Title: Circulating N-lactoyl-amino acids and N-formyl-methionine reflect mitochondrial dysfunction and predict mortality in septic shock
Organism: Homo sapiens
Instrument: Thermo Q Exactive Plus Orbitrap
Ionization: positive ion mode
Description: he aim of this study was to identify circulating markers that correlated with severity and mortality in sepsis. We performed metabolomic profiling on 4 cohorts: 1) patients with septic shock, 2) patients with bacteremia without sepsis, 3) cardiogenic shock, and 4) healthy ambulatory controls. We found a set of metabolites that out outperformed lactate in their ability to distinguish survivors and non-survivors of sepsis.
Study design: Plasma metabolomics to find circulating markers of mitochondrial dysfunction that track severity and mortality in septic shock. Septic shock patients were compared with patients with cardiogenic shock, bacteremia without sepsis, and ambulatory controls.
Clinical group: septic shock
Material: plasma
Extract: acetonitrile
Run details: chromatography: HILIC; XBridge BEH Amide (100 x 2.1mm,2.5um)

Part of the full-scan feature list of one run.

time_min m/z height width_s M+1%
4.56 240.120 1.4e5 5 -
4.56 206.102 1.2e5 6 -
4.56 159.065 1.1e5 5 -
4.56 247.079 1.0e5 10 -
4.56 222.155 9.0e4 6 -
4.56 166.053 8.9e4 5 -
4.56 105.000 7.5e4 5 -
4.56 220.151 6.7e4 6 -
4.58 150.052 3.6e5 5 -
4.58 273.169 3.0e5 5 -
4.58 195.113 1.2e5 5 -
4.58 356.133 1.1e5 10 -
4.58 627.168 8.1e4 7 -
4.58 625.368 7.9e4 5 -
4.60 418.024 7.6e5 11 -
4.60 519.088 4.1e5 11 19
4.60 390.009 3.1e5 11 -
4.60 433.999 1.7e5 11 -
4.60 742.163 1.4e5 5 -
4.60 368.048 1.3e5 5 -
4.60 414.300 7.9e4 5 -
4.60 85.011 6.6e4 5 -
4.62 396.043 1.1e6 8 15
4.62 743.176 6.1e5 6 62
4.62 258.024 3.5e5 7 -
4.62 126.012 3.3e5 8 -
4.62 167.027 2.8e5 6 -
4.62 573.279 2.7e5 7 -
4.62 898.149 2.7e5 6 -
4.62 324.058 2.6e5 7 -
4.62 156.022 2.0e5 7 -
4.62 184.528 1.7e5 9 -
4.62 361.070 1.4e5 8 -
4.62 85.088 1.2e5 6 -
4.62 935.318 1.1e5 11 -
4.62 120.281 1.0e5 5 -
4.62 352.053 8.1e4 5 -
4.64 598.211 5.6e5 6 30
4.64 125.004 4.4e5 7 -
4.64 961.256 4.4e5 5 -
